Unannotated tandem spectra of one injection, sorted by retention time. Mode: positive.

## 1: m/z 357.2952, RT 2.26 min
faint (up to 5%):
317.857
moderate (5 to 25%):
326.848, 115.037, 227.922, 298.842
intense (over 25%):
316.853, 267.964

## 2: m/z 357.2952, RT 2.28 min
faint (up to 5%):
315.860, 316.941
moderate (5 to 25%):
132.989, 227.126, 340.021, 339.094, 113.048
intense (over 25%):
245.129, 115.000

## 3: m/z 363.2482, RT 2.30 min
faint (up to 5%):
321.004, 319.042, 301.107, 302.850, 152.005
moderate (5 to 25%):
265.124, 148.999, 345.063, 346.052
intense (over 25%):
247.053

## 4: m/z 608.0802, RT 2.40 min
faint (up to 5%):
144.027, 591.317, 306.997
moderate (5 to 25%):
137.939, 185.976, 168.050
intense (over 25%):
204.016, 405.000

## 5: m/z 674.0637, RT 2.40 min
faint (up to 5%):
266.987, 245.056, 142.030, 248.972, 170.025, 351.973, 293.969, 247.964, 101.070, 350.989, 208.995
moderate (5 to 25%):
222.933, 279.024, 249.013, 162.990, 219.975, 305.969, 322.981, 295.018, 324.003, 251.029, 235.982, 192.964, 306.977, 370.008
intense (over 25%):
277.008, 323.015, 369.000

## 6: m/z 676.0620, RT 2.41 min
faint (up to 5%):
250.970, 170.024, 369.000, 222.932, 295.966, 278.012
moderate (5 to 25%):
224.931, 281.022, 324.981, 297.016, 307.966, 251.011, 164.989, 221.973, 326.001, 194.962, 253.027, 237.980, 142.030, 372.006, 308.975, 245.056, 268.985
intense (over 25%):
279.006, 325.013, 370.998, 277.008, 323.014

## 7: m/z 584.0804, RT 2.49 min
faint (up to 5%):
565.082
moderate (5 to 25%):
566.365, 422.084
intense (over 25%):
404.964, 567.120

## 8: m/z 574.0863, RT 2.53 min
faint (up to 5%):
232.079
moderate (5 to 25%):
348.065, 428.031, 97.027
intense (over 25%):
136.060

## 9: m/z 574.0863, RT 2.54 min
faint (up to 5%):
427.996, 232.024, 226.031
moderate (5 to 25%):
462.084, 463.114, 135.968
intense (over 25%):
348.046, 524.058, 542.032

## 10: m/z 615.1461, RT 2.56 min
faint (up to 5%):
540.311, 606.452, 598.194, 610.929, 306.056, 468.098, 407.349, 358.126, 525.057, 508.841, 356.098, 571.144, 574.485, 487.053, 578.965, 539.138
moderate (5 to 25%):
597.239, 357.109, 484.113, 608.988, 485.168, 355.065
intense (over 25%):
323.993, 486.196

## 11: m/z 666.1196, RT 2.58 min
faint (up to 5%):
348.122, 524.057
moderate (5 to 25%):
543.091, 525.052, 542.133
intense (over 25%):
649.077, 544.049, 526.122

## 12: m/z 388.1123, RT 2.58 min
faint (up to 5%):
144.046, 138.089
moderate (5 to 25%):
124.074, 182.079, 156.046, 388.115, 179.046, 162.020, 259.071, 269.092, 245.056, 104.106, 295.070, 241.097, 164.069, 142.030, 267.076, 229.061, 98.059, 344.123, 130.048
intense (over 25%):
210.073, 247.071, 166.084, 313.081, 168.063, 291.060, 285.086

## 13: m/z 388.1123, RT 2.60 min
faint (up to 5%):
166.129, 213.125, 314.315, 184.028, 234.140, 312.191, 189.065, 245.086, 347.067, 324.181, 156.133, 308.050, 104.113, 325.112
moderate (5 to 25%):
179.014, 210.093, 371.121, 295.184, 269.151, 326.197
intense (over 25%):
313.048, 259.051, 344.203, 370.078

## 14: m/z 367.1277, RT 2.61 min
faint (up to 5%):
203.079, 367.127, 91.053, 172.040
moderate (5 to 25%):
220.039, 90.054, 234.055, 208.094, 176.068, 116.069, 114.036, 200.035, 317.091, 232.060
intense (over 25%):
160.040, 217.061, 335.101

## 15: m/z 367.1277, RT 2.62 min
faint (up to 5%):
114.038
moderate (5 to 25%):
335.112, 208.083, 232.031
intense (over 25%):
160.029

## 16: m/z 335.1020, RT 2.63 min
faint (up to 5%):
217.061, 289.096, 98.983, 128.051, 189.066, 159.089, 91.053, 114.036, 174.056, 173.018, 261.033, 220.040, 203.079
moderate (5 to 25%):
160.040, 176.068
intense (over 25%):
335.101

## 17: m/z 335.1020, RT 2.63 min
faint (up to 5%):
317.131, 173.054
moderate (5 to 25%):
260.966, 216.978
intense (over 25%):
160.004, 176.038

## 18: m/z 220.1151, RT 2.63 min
faint (up to 5%):
202.989, 174.104
moderate (5 to 25%):
184.072
intense (over 25%):
202.087, 90.046

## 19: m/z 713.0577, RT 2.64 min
moderate (5 to 25%):
446.038, 445.233, 391.004, 680.560, 502.209, 703.887, 651.232, 584.199, 656.350, 448.202, 696.399, 677.414, 564.747, 583.293, 534.141, 568.543, 392.899, 633.174, 608.791, 614.410, 679.903, 508.315, 551.208
intense (over 25%):
695.478, 694.491, 669.098, 670.157, 707.432

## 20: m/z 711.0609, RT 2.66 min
faint (up to 5%):
468.523, 659.535, 554.184, 563.571, 673.204, 648.398
moderate (5 to 25%):
694.471, 675.439, 654.493, 581.310, 499.112, 666.712, 706.238, 591.247, 652.283, 508.484, 679.195, 696.371, 701.828, 444.232, 668.796, 634.527, 523.291, 575.369, 607.252
intense (over 25%):
693.364, 692.381, 655.276

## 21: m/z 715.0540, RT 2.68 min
moderate (5 to 25%):
449.862, 608.919, 585.175, 503.149, 567.578, 501.809, 674.018, 680.393, 694.105, 661.411, 443.268, 392.939
intense (over 25%):
697.260, 696.612, 498.919, 504.345, 446.074, 552.130, 553.091, 445.280, 501.077, 500.224, 679.037, 444.063, 394.844, 505.248, 555.561, 698.067

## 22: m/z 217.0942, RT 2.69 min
faint (up to 5%):
184.000, 157.123, 172.075, 143.111, 128.005, 146.950, 115.894
moderate (5 to 25%):
198.072, 185.056, 173.052, 171.056, 189.061, 146.066, 200.089, 156.076
intense (over 25%):
199.005

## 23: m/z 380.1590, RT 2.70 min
faint (up to 5%):
237.116, 363.220, 335.980, 160.804, 231.206, 320.245
moderate (5 to 25%):
362.233, 348.283, 221.168
intense (over 25%):
335.047, 159.982

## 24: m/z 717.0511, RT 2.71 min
moderate (5 to 25%):
569.818, 708.437, 672.570, 544.214, 641.469, 685.373, 673.262, 644.490, 700.388, 680.638, 597.060, 658.437, 583.483, 671.401, 584.827, 645.371, 682.532, 670.363, 610.864, 643.356, 341.182, 618.533, 654.315
intense (over 25%):
698.432, 699.276, 659.477, 681.410, 504.254

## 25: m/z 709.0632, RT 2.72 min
faint (up to 5%):
551.178, 663.502, 677.373, 665.643, 680.996, 655.172, 694.938, 633.211, 668.862
moderate (5 to 25%):
690.451, 367.033, 700.283, 664.697, 551.977, 692.541, 681.944, 673.392, 549.524, 652.358, 579.360, 696.909, 661.475, 706.667, 597.297, 423.231
intense (over 25%):
653.187, 667.788, 691.325

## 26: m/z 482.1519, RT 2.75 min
faint (up to 5%):
227.060, 429.104, 395.994
moderate (5 to 25%):
322.225, 323.169, 353.218, 463.361, 447.342, 335.137, 452.237, 450.210, 357.042, 437.177, 438.338, 427.069, 159.981, 419.418, 472.283, 407.135, 418.228, 365.986, 441.082, 420.328
intense (over 25%):
465.357, 147.937, 426.168, 425.059, 464.262

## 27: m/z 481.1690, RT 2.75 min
faint (up to 5%):
313.115, 417.754, 116.069, 165.028, 395.092, 160.041, 235.271, 152.096, 388.198, 274.016, 438.211
moderate (5 to 25%):
322.171, 245.090, 181.023, 147.110, 369.175, 369.045, 147.074
intense (over 25%):
425.106, 481.167, 195.039

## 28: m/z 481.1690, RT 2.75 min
faint (up to 5%):
426.165, 449.211, 395.175, 369.097
moderate (5 to 25%):
322.136, 463.222, 451.089, 462.273
intense (over 25%):
425.068

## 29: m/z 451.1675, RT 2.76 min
faint (up to 5%):
337.020, 181.023, 275.068, 135.020, 147.019, 262.993, 207.959, 260.987, 219.852
moderate (5 to 25%):
339.024, 165.029, 117.072, 338.022, 394.084, 244.994, 175.013, 199.033, 321.024, 369.175, 231.075, 117.009, 313.118
intense (over 25%):
331.126, 395.093, 116.069, 387.187, 377.086, 433.148

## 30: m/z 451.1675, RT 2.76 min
faint (up to 5%):
117.021, 244.992, 393.030, 336.133, 331.180
moderate (5 to 25%):
115.990, 394.067
intense (over 25%):
395.063, 433.186, 387.177

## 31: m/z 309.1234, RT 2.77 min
faint (up to 5%):
276.812, 91.053, 164.051, 286.807
moderate (5 to 25%):
263.118, 177.100, 136.074, 130.048, 100.038, 146.061, 147.074
intense (over 25%):
174.056, 128.051, 309.123

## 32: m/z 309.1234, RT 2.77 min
faint (up to 5%):
191.081, 227.098, 128.076, 281.914, 189.146, 146.012, 277.110
moderate (5 to 25%):
292.171, 177.095, 273.129, 231.163, 268.982
intense (over 25%):
174.017, 291.079, 263.058, 147.032

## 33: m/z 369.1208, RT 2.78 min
faint (up to 5%):
202.029, 220.040, 91.053, 203.078, 234.053, 369.124, 221.042, 174.036, 327.073
moderate (5 to 25%):
337.097, 161.044, 222.034, 90.054, 116.069, 218.065, 208.094, 217.061, 176.068, 116.031, 319.086, 236.049
intense (over 25%):
162.036, 219.055, 160.040

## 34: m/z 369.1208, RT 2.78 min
faint (up to 5%):
210.138, 209.150, 234.078
moderate (5 to 25%):
159.968, 208.035, 161.052, 351.129
intense (over 25%):
161.959, 337.101

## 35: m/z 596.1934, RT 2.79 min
faint (up to 5%):
216.974, 449.143, 114.089, 303.823, 559.595, 210.895, 171.868, 301.823, 132.075, 214.891, 305.908, 222.889
moderate (5 to 25%):
116.069, 471.123, 278.809, 280.808, 102.054, 549.601, 212.894, 148.002, 481.166, 425.106, 108.043, 288.803, 290.803, 189.878
intense (over 25%):
148.058, 130.048

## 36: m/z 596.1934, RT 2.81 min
faint (up to 5%):
587.508, 465.193, 539.685, 564.243, 551.475, 502.263, 561.427, 146.980, 466.209, 237.899, 467.316, 534.317, 538.565, 533.415, 552.258, 194.859, 233.945
moderate (5 to 25%):
471.155, 578.394, 554.744, 449.170, 235.979, 130.015, 577.717, 579.328, 555.824
intense (over 25%):
147.957, 481.142

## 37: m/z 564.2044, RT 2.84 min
faint (up to 5%):
417.264, 421.502, 477.350, 504.225, 520.262, 414.153, 501.592, 532.222, 490.452, 519.514, 508.165, 534.335, 444.037, 431.376, 377.314, 537.874, 485.779, 474.487
moderate (5 to 25%):
448.967, 529.388, 545.446, 522.999, 555.878, 528.009, 509.776
intense (over 25%):
547.327, 546.417, 116.008

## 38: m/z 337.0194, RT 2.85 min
moderate (5 to 25%):
176.109, 255.030, 207.963, 320.112, 308.127, 141.143, 211.055, 306.818, 291.257, 301.215, 162.100, 234.201, 305.355, 159.049, 222.074
intense (over 25%):
319.171, 219.033, 239.064, 318.234, 163.019, 290.320, 322.096, 293.015, 217.144, 227.102, 288.143, 175.036, 212.107

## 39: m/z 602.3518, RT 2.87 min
faint (up to 5%):
486.667, 487.465, 241.975, 335.169, 475.278, 570.399, 581.637, 528.560, 414.462, 473.105, 395.805, 574.753, 444.100, 567.079, 406.279, 513.271, 275.173, 539.386, 485.303, 519.104, 545.908
moderate (5 to 25%):
465.174, 585.437, 592.926, 578.838, 598.553
intense (over 25%):
560.754, 584.356

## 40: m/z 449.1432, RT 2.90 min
moderate (5 to 25%):
449.143, 260.989
intense (over 25%):
393.081, 337.019

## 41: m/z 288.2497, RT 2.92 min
faint (up to 5%):
270.239, 216.975
intense (over 25%):
106.085, 227.197, 288.249

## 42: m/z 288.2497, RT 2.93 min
faint (up to 5%):
271.205
moderate (5 to 25%):
270.207, 88.096
intense (over 25%):
106.064, 227.182

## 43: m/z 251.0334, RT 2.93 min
faint (up to 5%):
241.983, 209.978, 232.114, 130.084, 108.010, 131.088
moderate (5 to 25%):
233.118, 237.918
intense (over 25%):
126.020, 227.922

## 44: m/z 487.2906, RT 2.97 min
faint (up to 5%):
446.779, 487.288, 465.787, 116.069, 410.771, 418.779, 196.001, 349.730, 400.751, 435.765
moderate (5 to 25%):
390.757, 377.737, 392.761, 319.105, 417.755, 464.790, 454.673, 455.793
intense (over 25%):
375.167, 419.772, 367.741, 431.228, 437.782

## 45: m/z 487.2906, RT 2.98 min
faint (up to 5%):
468.835, 444.528
moderate (5 to 25%):
375.179, 445.830
intense (over 25%):
431.224, 446.764

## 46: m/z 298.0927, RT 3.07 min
faint (up to 5%):
145.028, 281.291
moderate (5 to 25%):
163.013, 280.141
intense (over 25%):
136.004

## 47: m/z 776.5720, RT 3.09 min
moderate (5 to 25%):
759.571, 522.799, 741.400, 747.725, 478.883, 716.355, 645.554, 718.156, 734.163, 366.200, 659.395, 551.754, 425.300, 294.356, 542.944, 639.544, 418.234, 760.554, 409.486, 456.358, 336.288, 677.907, 570.231, 638.437
intense (over 25%):
758.605, 629.138, 184.004, 738.374

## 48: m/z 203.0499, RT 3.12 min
faint (up to 5%):
159.960
moderate (5 to 25%):
144.003, 185.982, 185.212, 107.076
intense (over 25%):
143.059, 171.111

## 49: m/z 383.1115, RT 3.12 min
faint (up to 5%):
219.095, 295.845, 203.051, 137.054, 292.068, 231.239, 150.094, 144.011, 114.901, 220.026, 260.804
moderate (5 to 25%):
301.207, 104.991, 316.975
intense (over 25%):
203.005, 169.983

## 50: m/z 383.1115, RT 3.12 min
moderate (5 to 25%):
139.002, 203.016, 323.017, 365.252, 219.203, 219.997
intense (over 25%):
300.960, 317.059, 125.072, 323.672

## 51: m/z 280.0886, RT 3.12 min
intense (over 25%):
221.016, 280.089, 104.106

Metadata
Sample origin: Homo sapiens
Mass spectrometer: LTQ Orbitrap Velos
Study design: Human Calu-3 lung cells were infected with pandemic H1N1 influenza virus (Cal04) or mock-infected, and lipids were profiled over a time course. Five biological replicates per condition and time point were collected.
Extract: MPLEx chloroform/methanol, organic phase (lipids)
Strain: Calu-3
Method: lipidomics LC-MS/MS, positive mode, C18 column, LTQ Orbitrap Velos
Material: cultured lung cells, lipid extract
Treatment: mock infection
Time: 0 h
Data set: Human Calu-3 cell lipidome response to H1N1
